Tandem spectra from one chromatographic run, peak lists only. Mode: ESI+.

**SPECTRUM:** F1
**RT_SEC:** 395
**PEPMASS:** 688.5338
MZ|Abund
133.083|367
149.134|245
221.134|378
249.097|286
254.159|245
265.161|265
277.194|265
365.122|326
371.237|337
504.316|337
561.391|520
605.414|245
671.500|1000
672.498|867

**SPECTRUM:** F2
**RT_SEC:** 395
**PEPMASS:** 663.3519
MZ|Abund
243.114|403
251.037|371
270.836|419
283.260|436
284.108|355
301.284|452
311.076|371
322.816|371
338.125|387
543.388|871
544.389|1000
583.479|387
584.437|484
659.523|403

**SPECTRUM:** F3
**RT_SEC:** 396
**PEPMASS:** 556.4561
MZ|Abund
134.090|66
161.115|66
173.148|101
177.112|257
257.249|124
258.249|87
301.265|172
364.773|71
371.226|85
451.358|79
473.344|77
539.413|1000
540.417|405
541.420|108

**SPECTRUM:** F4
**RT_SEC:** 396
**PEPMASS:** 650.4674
MZ|Abund
107.969|457
221.137|457
283.144|478
283.272|826
311.859|478
337.108|1000
338.107|544
339.204|500
391.243|457
570.596|544
595.782|500
599.544|478
648.466|457
648.929|500

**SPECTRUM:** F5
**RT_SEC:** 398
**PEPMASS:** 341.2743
MZ|Abund
105.034|134
119.082|160
138.097|193
151.112|219
163.075|1000
258.245|202
277.877|193

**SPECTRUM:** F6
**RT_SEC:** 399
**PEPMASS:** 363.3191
MZ|Abund
99.116|81
105.036|81
111.112|88
114.107|85
133.085|739
151.095|176
163.080|92
164.075|125
177.110|203
195.121|1000
196.124|115
210.137|81
275.258|78
347.882|81

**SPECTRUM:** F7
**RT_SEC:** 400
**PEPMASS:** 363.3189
MZ|Abund
124.083|126
133.085|1000
134.087|213
151.092|224
155.102|138
177.034|138
177.112|460
178.118|126
195.122|965
196.125|604
243.099|126
257.246|368
301.888|144
316.083|132

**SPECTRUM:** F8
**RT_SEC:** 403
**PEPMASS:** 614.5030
MZ|Abund
117.091|104
173.154|104
177.112|122
222.143|108
227.137|99
272.268|158
311.297|104
315.283|162
325.197|149
371.225|171
415.255|306
509.400|149
597.457|1000
598.458|324

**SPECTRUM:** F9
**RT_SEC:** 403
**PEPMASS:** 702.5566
MZ|Abund
146.095|591
183.207|568
184.072|1000
216.122|477
221.134|818
227.239|500
228.244|523
241.133|477
242.146|568
252.157|500
503.323|477
657.446|523
685.518|1000
686.506|704

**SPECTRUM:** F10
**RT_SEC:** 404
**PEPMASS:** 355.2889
MZ|Abund
111.117|511
142.936|1000
181.064|623
187.174|422
201.021|422
227.059|422
237.225|578
255.979|489
313.287|422
316.157|467
331.297|489
353.165|689
353.234|511

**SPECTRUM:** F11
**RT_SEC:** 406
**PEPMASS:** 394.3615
MZ|Abund
102.067|51
107.071|46
113.130|49
133.086|340
149.030|57
151.098|86
177.114|188
195.122|1000
196.126|112
197.139|84
271.257|59
347.241|49
377.326|806
378.330|211

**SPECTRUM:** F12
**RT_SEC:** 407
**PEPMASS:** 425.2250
MZ|Abund
133.083|1000
139.003|367
195.087|400
256.195|400
265.257|367
278.102|400
299.760|450
311.203|434
338.176|367
378.335|434
383.219|383
402.280|417
403.194|367
407.325|567

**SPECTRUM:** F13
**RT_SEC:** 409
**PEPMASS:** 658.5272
MZ|Abund
115.114|194
133.085|134
139.050|113
175.116|134
177.109|183
185.129|134
222.140|129
247.150|140
332.189|145
459.273|145
460.284|242
461.293|129
641.485|1000
642.487|167

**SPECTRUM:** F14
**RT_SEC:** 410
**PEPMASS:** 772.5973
MZ|Abund
115.076|381
157.124|1000
159.138|210
175.129|343
215.161|714
273.206|333
283.264|219
284.262|286
437.231|248
483.254|238
735.489|495
755.560|486
757.510|219
770.362|219

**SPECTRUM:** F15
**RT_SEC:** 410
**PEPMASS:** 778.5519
MZ|Abund
135.121|410
145.126|377
160.124|344
184.076|377
260.172|377
267.168|377
274.174|312
303.985|328
458.301|328
505.331|541
728.099|377
735.488|1000
736.508|738
748.121|410

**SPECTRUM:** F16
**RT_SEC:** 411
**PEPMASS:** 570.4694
MZ|Abund
177.112|259
183.210|226
185.133|113
239.145|146
272.199|108
316.284|151
330.260|132
371.226|382
372.223|127
553.428|1000
554.436|264
555.445|137
568.391|123
568.565|127

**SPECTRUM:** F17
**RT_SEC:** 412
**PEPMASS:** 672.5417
MZ|Abund
115.113|141
117.092|155
173.153|1000
174.158|197
175.133|217
231.195|641
232.202|139
233.175|96
289.235|440
291.216|121
331.190|98
405.319|101
655.497|559
656.503|233

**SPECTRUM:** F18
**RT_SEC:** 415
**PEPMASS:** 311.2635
MZ|Abund
128.153|294
177.055|279
189.009|338
205.084|338
207.872|294
229.993|294
253.257|323
264.174|485
290.183|338
297.280|294
309.132|1000

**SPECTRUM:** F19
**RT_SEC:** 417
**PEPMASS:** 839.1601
MZ|Abund
111.077|456
115.112|1000
116.120|353
117.092|515
133.088|368
173.154|1000
174.158|353
231.195|515
309.158|412
311.217|338
369.260|397
429.280|382
463.311|338
552.656|338

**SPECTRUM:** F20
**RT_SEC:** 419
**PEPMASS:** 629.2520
MZ|Abund
102.067|974
105.033|658
133.081|606
163.074|1000
164.084|842
175.098|684
190.122|816
238.166|606
291.215|632
311.294|895
351.254|684
361.730|632
480.794|711
627.417|606

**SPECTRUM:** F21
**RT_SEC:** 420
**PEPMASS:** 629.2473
MZ|Abund
115.953|697
119.083|637
139.076|758
164.088|697
175.131|667
243.146|1000
245.144|727
250.288|758
280.241|758
338.111|878
368.210|637
429.362|758
606.120|637
608.026|727

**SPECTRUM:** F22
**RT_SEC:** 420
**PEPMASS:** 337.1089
MZ|Abund
95.083|73
108.045|80
189.168|66
198.196|66
258.869|87
307.887|66
334.683|77
337.104|1000

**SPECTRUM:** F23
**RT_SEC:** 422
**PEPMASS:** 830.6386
MZ|Abund
115.111|539
117.090|359
173.151|1000
175.132|607
231.193|719
232.199|674
233.175|787
269.715|371
289.239|438
291.214|393
369.260|393
430.290|348
472.862|315
481.372|438

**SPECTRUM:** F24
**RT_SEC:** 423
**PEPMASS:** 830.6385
MZ|Abund
115.112|237
173.154|1000
175.135|237
214.158|225
215.161|225
231.195|312
233.172|393
243.175|237
269.720|503
272.209|266
289.235|393
298.740|237
463.361|243
813.589|318

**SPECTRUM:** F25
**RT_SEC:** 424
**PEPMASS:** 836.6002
MZ|Abund
173.154|1000
185.131|504
231.197|368
233.174|328
270.719|360
272.195|360
272.700|312
289.235|408
298.739|344
327.763|328
330.237|384
793.536|312
794.540|344
832.638|424

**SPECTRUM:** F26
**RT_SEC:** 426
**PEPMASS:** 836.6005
MZ|Abund
173.155|815
231.194|580
269.719|926
270.726|432
272.193|828
289.235|407
291.213|358
485.350|432
505.358|407
793.525|1000
794.525|543
830.127|482
830.631|543
832.614|407

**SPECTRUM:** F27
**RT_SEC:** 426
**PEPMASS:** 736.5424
MZ|Abund
117.093|359
125.002|390
169.073|359
173.151|593
182.109|359
184.074|953
186.077|359
320.211|390
353.265|359
380.302|359
406.222|359
459.289|390
733.621|953
734.630|1000

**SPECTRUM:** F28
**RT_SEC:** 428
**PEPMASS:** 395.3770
MZ|Abund
105.071|157
107.086|189
121.103|148
123.115|151
131.085|239
133.099|516
145.101|1000
147.113|242
157.103|198
159.117|286
199.147|251
213.161|173
261.258|173
275.271|255

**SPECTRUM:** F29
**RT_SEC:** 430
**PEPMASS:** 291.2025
MZ|Abund
103.055|50
105.035|46
105.072|46
109.063|74
109.096|57
118.041|120
133.064|230
134.068|72
161.060|1000
162.063|89
162.100|46
179.069|506
180.071|98
237.988|50

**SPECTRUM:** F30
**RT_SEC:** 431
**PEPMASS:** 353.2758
MZ|Abund
170.052|386
199.027|561
201.019|369
203.018|316
209.213|369
217.030|316
224.020|369
239.235|474
285.004|351
313.176|386
313.288|614
331.304|1000
350.777|333
351.236|333

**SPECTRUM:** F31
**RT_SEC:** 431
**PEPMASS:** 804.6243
MZ|Abund
146.091|359
188.111|372
191.780|346
243.156|333
265.162|333
311.182|436
339.747|359
377.802|385
379.458|385
438.066|346
464.922|410
787.574|1000
788.582|603
796.960|346

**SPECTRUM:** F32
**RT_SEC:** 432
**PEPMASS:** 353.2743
MZ|Abund
151.097|652
184.070|1000
195.026|457
199.029|782
213.035|543
214.020|782
217.038|457
227.060|761
311.164|565
313.181|695
331.307|739
332.307|804
345.296|522
351.210|500

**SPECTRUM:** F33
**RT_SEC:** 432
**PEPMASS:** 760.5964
MZ|Abund
102.066|158
125.132|165
133.089|411
147.123|158
175.132|190
177.114|665
184.072|1000
199.129|253
267.165|184
325.261|177
353.219|317
383.142|158
743.550|266
744.547|177

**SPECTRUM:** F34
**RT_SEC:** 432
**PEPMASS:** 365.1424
MZ|Abund
110.066|666
184.079|590
281.181|1000
348.298|564

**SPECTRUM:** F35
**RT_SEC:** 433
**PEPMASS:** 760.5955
MZ|Abund
117.092|331
124.997|556
131.071|278
133.086|421
155.097|368
177.112|654
184.073|1000
221.139|346
265.162|323
511.140|256
743.550|414
744.556|383
757.620|263
758.563|263

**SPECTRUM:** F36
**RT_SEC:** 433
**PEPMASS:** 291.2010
MZ|Abund
103.052|67
118.041|196
133.065|340
136.003|42
161.059|1000
162.061|96
178.058|90
178.968|48
179.070|365
180.074|177
217.076|46
247.115|42
289.144|44
289.290|44

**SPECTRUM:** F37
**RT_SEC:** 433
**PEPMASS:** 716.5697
MZ|Abund
117.089|825
133.085|558
173.154|535
177.112|581
184.078|407
221.141|337
231.196|407
285.854|326
289.234|419
329.304|523
352.044|337
353.219|372
699.519|1000
700.520|907

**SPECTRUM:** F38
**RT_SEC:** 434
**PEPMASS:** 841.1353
MZ|Abund
115.112|161
117.089|116
159.134|71
173.154|290
175.137|101
231.191|106
233.173|71
234.179|59
280.268|56
327.760|73
429.279|64
764.651|54
838.636|920
839.139|1000

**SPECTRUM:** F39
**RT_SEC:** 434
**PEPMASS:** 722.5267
MZ|Abund
117.092|520
124.080|640
157.089|680
168.108|480
177.111|640
185.782|480
199.129|1000
207.125|500
269.086|480
300.198|520
409.269|500
717.021|520
718.545|560
720.427|620

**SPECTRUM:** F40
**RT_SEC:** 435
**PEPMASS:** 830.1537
MZ|Abund
115.113|520
173.154|960
231.196|810
233.173|1000
289.237|820
327.760|370
356.779|670
405.322|340
538.435|350
612.462|430
620.448|340
647.023|340
821.932|350
827.606|460

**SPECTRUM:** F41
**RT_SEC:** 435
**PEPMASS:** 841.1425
MZ|Abund
115.110|60
117.091|115
143.095|25
173.154|110
174.156|27
175.132|37
233.175|76
269.715|25
291.213|27
664.615|27
838.636|718
839.138|1000
839.531|27
839.640|536

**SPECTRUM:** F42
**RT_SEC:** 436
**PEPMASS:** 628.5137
MZ|Abund
117.088|144
124.080|146
133.085|957
146.092|138
155.100|140
168.106|136
177.113|563
199.127|197
210.117|248
221.139|410
243.149|167
265.161|163
611.473|1000
612.476|412

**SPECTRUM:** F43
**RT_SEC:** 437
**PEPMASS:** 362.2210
MZ|Abund
105.032|195
151.095|203
163.075|624
164.078|173
176.061|107
177.071|140
179.082|107
195.080|118
203.072|365
204.080|376
232.075|794
233.081|187
250.086|1000
251.087|286

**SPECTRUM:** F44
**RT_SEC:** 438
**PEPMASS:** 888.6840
MZ|Abund
157.120|700
174.155|775
215.166|800
220.139|650
273.201|1000
275.209|700
347.308|925
364.341|825
369.299|675
425.322|700
450.258|725
837.071|750
857.560|800
872.617|675

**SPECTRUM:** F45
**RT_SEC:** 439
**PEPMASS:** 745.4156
MZ|Abund
89.061|74
115.113|71
124.999|66
173.153|72
185.129|77
231.188|56
250.084|53
251.088|79
384.192|1000
385.196|344
386.201|55
396.994|55
402.203|125
465.213|51

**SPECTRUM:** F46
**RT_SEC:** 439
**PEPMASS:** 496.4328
MZ|Abund
102.069|48
133.086|189
177.113|152
221.140|54
241.249|89
283.174|279
284.175|65
285.277|120
329.306|126
391.337|54
392.344|72
479.392|1000
480.397|340
481.402|124

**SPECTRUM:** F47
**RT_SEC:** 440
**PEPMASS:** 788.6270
MZ|Abund
133.086|744
155.100|314
168.104|413
173.152|612
177.112|661
178.114|438
184.074|512
190.115|331
199.125|297
221.139|314
231.198|1000
232.199|405
265.158|364
285.853|446

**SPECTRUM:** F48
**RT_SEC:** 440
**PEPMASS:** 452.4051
MZ|Abund
114.132|75
133.084|249
141.116|85
205.104|82
221.139|96
239.148|509
303.289|78
368.199|103
369.329|85
370.296|107
391.347|128
435.368|1000
436.367|256
437.375|107

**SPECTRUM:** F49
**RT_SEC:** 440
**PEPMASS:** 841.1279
MZ|Abund
115.111|110
116.114|50
117.090|44
173.154|153
174.155|40
175.132|42
233.179|74
482.369|41
485.350|52
601.421|55
795.556|39
830.622|44
838.636|858
839.137|1000

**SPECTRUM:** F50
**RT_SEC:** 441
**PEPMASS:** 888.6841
MZ|Abund
115.109|489
133.090|553
158.128|468
164.983|489
203.156|489
215.163|1000
231.193|468
262.867|489
269.715|468
270.219|872
413.324|468
430.300|532
818.095|532
874.737|553

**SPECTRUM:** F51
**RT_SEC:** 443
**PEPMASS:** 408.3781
MZ|Abund
133.086|169
151.096|60
173.153|36
177.110|114
179.069|37
195.122|481
241.253|39
251.050|43
285.271|55
391.340|1000
392.342|218
393.341|62
405.771|59
406.779|36

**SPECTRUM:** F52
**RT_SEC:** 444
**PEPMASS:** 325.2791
MZ|Abund
103.074|189
109.067|159
117.093|220
121.100|151
139.111|182
191.084|144
195.143|144
209.187|189
215.198|167
229.194|167
241.908|167
285.277|1000
291.142|167
303.294|265

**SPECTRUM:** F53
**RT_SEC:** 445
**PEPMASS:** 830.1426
MZ|Abund
115.110|594
117.091|359
173.152|1000
175.130|570
231.195|492
233.173|344
249.208|375
250.198|305
251.190|266
289.232|281
327.756|609
452.846|320
465.347|422
510.896|312

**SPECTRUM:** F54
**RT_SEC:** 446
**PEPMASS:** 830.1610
MZ|Abund
117.090|385
173.153|1000
174.157|202
175.131|272
231.195|422
233.174|441
269.718|207
289.238|394
291.213|216
298.737|361
299.244|235
349.253|235
385.800|202
444.338|202

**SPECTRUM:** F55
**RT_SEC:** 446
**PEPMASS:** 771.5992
MZ|Abund
101.097|47
115.112|381
117.091|150
159.138|72
173.153|1000
174.156|163
175.134|97
231.194|454
233.172|101
249.203|38
289.237|136
290.238|46
291.215|75
347.279|76

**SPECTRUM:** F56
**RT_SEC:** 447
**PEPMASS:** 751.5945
MZ|Abund
160.048|478
173.152|1000
197.123|587
221.137|804
233.172|761
251.025|544
308.236|500
488.332|544
512.340|609
613.366|522
718.442|609
743.561|674
747.865|522
749.416|587

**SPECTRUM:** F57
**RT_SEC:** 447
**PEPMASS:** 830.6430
MZ|Abund
115.109|463
117.091|522
173.153|1000
174.157|289
175.134|279
231.196|791
233.172|308
269.716|393
289.238|269
291.215|244
298.741|408
328.762|224
359.260|274
510.897|264

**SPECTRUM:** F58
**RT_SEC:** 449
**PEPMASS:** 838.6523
MZ|Abund
115.110|361
118.093|207
133.085|242
173.152|1000
177.111|207
291.220|225
830.124|256
834.811|344
835.057|225
835.288|379
835.547|648
835.787|322
836.784|511
837.045|212

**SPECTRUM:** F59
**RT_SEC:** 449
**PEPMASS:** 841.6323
MZ|Abund
115.110|174
117.090|147
133.085|107
168.107|58
173.154|179
175.133|75
221.138|60
231.195|59
233.174|58
283.261|53
838.635|1000
839.140|896
839.272|73
839.636|586

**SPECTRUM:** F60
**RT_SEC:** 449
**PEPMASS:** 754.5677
MZ|Abund
173.153|392
175.137|150
184.076|250
325.275|112
365.138|167
494.405|108
738.257|117
743.038|108
743.499|112
744.591|158
751.301|112
751.567|1000
752.072|942
752.576|554

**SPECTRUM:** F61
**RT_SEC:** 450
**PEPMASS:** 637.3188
MZ|Abund
147.119|352
175.133|276
177.111|276
214.154|267
227.043|362
254.981|276
272.209|267
275.140|257
337.025|1000
393.071|267
489.383|257
581.247|781
582.243|333
617.603|257

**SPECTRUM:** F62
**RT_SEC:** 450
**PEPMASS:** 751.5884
MZ|Abund
117.090|390
188.109|559
203.150|458
231.195|746
233.174|1000
282.089|407
367.173|542
399.264|407
441.276|407
597.322|407
686.793|458
743.057|678
748.565|458
749.172|712

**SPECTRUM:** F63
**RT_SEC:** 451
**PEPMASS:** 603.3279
MZ|Abund
124.084|578
133.086|1000
168.111|555
173.152|867
175.137|600
269.722|555
283.262|578
301.218|666
311.298|644
332.921|555
398.771|555
429.367|555
523.424|844
524.439|689

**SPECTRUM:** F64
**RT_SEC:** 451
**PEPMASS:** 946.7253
MZ|Abund
157.125|561
173.154|853
233.174|756
234.179|1000
263.250|659
291.220|878
298.731|585
591.486|585
826.041|707
917.279|707
929.682|610
935.796|683
943.990|903
944.697|853

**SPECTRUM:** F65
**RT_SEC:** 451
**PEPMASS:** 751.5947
MZ|Abund
100.088|348
102.067|420
115.110|782
137.132|391
173.155|1000
175.129|333
185.076|362
227.089|391
231.196|362
269.715|594
303.808|348
349.255|623
727.938|420
743.071|464

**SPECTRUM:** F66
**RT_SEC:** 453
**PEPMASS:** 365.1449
MZ|Abund
104.104|475
121.102|500
184.072|875
243.101|1000
347.323|500
363.181|450
363.263|475

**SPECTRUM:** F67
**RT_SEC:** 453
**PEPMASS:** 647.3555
MZ|Abund
117.091|486
133.086|1000
173.154|743
177.113|786
210.117|800
214.151|429
223.116|429
239.088|571
291.215|586
527.388|972
532.301|429
544.386|500
568.388|471
638.162|429

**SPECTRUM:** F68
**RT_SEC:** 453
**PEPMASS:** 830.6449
MZ|Abund
115.111|285
117.091|172
173.152|1000
175.131|326
214.155|238
231.195|467
233.175|441
241.201|169
269.718|256
289.236|238
298.742|321
327.761|167
349.259|161
405.321|161

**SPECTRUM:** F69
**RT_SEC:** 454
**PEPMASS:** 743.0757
MZ|Abund
115.112|472
117.090|417
173.153|868
174.159|440
184.072|626
231.195|1000
250.200|374
269.719|560
270.222|396
272.697|571
298.740|440
311.226|461
328.763|440
604.533|417

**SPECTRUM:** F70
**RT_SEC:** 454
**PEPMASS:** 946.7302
MZ|Abund
115.075|623
157.123|660
173.153|963
215.161|642
216.171|509
233.175|604
269.713|943
273.207|680
291.216|943
578.728|472
909.619|680
929.679|1000
930.662|755
935.791|528

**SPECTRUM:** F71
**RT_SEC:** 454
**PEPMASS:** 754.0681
MZ|Abund
133.085|88
173.155|249
175.131|80
177.110|72
184.071|62
231.194|163
233.174|72
291.208|62
333.175|60
672.522|58
743.057|84
751.569|1000
752.074|781
752.368|92

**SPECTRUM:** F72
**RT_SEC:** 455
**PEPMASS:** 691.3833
MZ|Abund
195.056|299
223.164|403
253.191|337
278.152|337
309.280|299
328.753|325
340.264|299
347.245|337
426.438|364
428.280|364
571.421|1000
572.421|740
611.396|299
648.384|312

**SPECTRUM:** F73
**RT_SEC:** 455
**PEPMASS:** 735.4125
MZ|Abund
117.091|240
125.000|384
173.154|356
175.133|589
177.113|418
184.072|788
233.174|548
291.218|295
397.244|247
615.447|1000
616.448|343
635.453|274
732.558|281
733.628|459

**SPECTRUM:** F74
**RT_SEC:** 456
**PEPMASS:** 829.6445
MZ|Abund
115.111|252
117.091|163
159.137|51
173.153|1000
174.158|90
175.133|133
231.195|507
233.175|139
269.720|65
289.237|179
290.241|53
291.215|80
347.279|79
349.260|54

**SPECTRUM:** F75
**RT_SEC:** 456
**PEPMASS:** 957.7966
MZ|Abund
109.103|525
265.249|476
321.238|783
601.519|441
603.533|539
657.505|909
659.518|951
660.526|720
661.533|518
883.771|462
954.714|623
955.221|1000
955.726|434
956.218|560

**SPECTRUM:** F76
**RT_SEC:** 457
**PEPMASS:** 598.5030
MZ|Abund
107.085|126
177.113|319
187.123|136
190.115|131
221.139|356
231.194|131
233.179|147
255.264|189
299.297|246
308.169|126
371.221|173
561.468|168
581.463|1000
582.464|152

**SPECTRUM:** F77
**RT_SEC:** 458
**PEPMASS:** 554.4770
MZ|Abund
117.088|239
133.085|214
177.110|210
178.112|156
221.133|188
233.174|138
265.161|170
299.292|185
327.201|286
343.315|235
371.097|163
537.436|1000
538.436|391
539.437|141

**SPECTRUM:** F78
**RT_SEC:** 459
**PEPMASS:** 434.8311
MZ|Abund
115.114|298
173.153|1000
186.130|197
203.107|220
214.153|734
231.193|459
272.699|193
339.287|197
419.244|234
423.832|257
424.330|257
424.828|303
426.305|317
426.804|472

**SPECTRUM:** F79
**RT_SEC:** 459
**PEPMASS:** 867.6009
MZ|Abund
146.981|524
173.154|1000
199.126|833
212.899|691
233.179|524
243.147|524
269.725|524
270.227|619
279.221|667
289.231|691
298.731|619
328.269|596
347.175|524
859.135|691

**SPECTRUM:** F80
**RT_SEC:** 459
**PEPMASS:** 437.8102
MZ|Abund
151.094|500
173.153|739
209.087|543
214.153|826
233.124|500
244.183|500
337.840|543
339.281|718
397.214|587
426.309|500
427.303|587
434.783|826
434.819|1000
435.315|565

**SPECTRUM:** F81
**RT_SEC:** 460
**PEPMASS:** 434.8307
MZ|Abund
115.112|439
117.088|181
173.152|388
174.091|228
214.153|595
243.178|194
272.192|181
301.220|291
329.248|169
339.286|354
419.239|329
423.829|287
426.307|1000
426.808|532

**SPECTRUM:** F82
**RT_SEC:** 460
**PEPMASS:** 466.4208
MZ|Abund
105.071|83
125.130|99
130.075|72
133.086|171
177.110|120
179.117|67
196.922|67
231.070|70
239.148|318
343.323|78
449.382|1000
450.385|233
451.379|80
466.425|128

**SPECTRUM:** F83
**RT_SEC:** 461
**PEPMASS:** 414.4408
MZ|Abund
96.099|140
107.068|363
115.114|159
117.089|344
156.887|146
157.119|248
161.079|146
175.135|146
193.147|166
233.177|242
317.306|497
318.303|191
396.419|1000
397.422|452

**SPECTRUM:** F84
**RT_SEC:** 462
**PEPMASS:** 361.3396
MZ|Abund
105.034|266
106.033|85
107.071|100
133.090|111
151.096|317
153.096|70
163.076|1000
164.077|236
205.198|85
283.262|162
327.160|92
347.253|74

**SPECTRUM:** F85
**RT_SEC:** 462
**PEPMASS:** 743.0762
MZ|Abund
115.111|655
173.153|1000
174.155|336
184.073|412
231.197|714
233.174|723
269.719|319
289.235|429
298.734|395
308.236|353
309.279|353
347.280|471
603.540|319
741.546|328

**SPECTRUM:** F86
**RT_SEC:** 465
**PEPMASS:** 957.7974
MZ|Abund
135.116|250
321.239|623
323.253|268
337.271|250
339.285|307
601.524|246
657.508|715
659.522|1000
660.527|399
661.534|303
883.770|535
954.714|377
955.217|908
955.736|421

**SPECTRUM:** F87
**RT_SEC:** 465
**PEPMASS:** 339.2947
MZ|Abund
97.100|145
109.106|134
163.075|106
163.149|117
181.043|106
185.006|89
257.243|128
289.158|117
301.070|117
321.225|134
337.102|1000
337.165|156

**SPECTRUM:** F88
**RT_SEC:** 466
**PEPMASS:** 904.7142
MZ|Abund
173.151|869
175.134|345
231.193|1000
232.198|608
233.182|512
251.189|334
326.043|298
347.282|536
348.293|476
365.150|357
438.020|298
888.663|345
901.630|440
902.141|643

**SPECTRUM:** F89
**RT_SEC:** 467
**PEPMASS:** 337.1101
MZ|Abund
150.068|733
229.174|1000
241.105|633
248.941|667
269.866|700
286.685|733
324.229|733
335.298|633

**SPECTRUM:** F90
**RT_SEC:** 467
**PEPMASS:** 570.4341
MZ|Abund
99.085|298
102.073|298
173.154|319
330.239|351
370.338|298
540.501|330
561.905|617
562.408|691
563.072|489
564.896|404
567.091|479
568.398|862
568.451|511
568.734|1000

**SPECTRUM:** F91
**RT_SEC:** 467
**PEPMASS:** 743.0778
MZ|Abund
173.154|1000
174.156|189
175.131|245
231.194|570
233.173|233
289.237|205
298.736|217
299.241|189
301.216|201
327.761|233
347.271|197
349.255|205
356.781|297
740.553|249

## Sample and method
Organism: Homo sapiens
Mass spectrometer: maXis
Preparation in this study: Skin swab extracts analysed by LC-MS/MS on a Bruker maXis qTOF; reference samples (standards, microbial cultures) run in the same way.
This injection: material: skin swab
Dataset: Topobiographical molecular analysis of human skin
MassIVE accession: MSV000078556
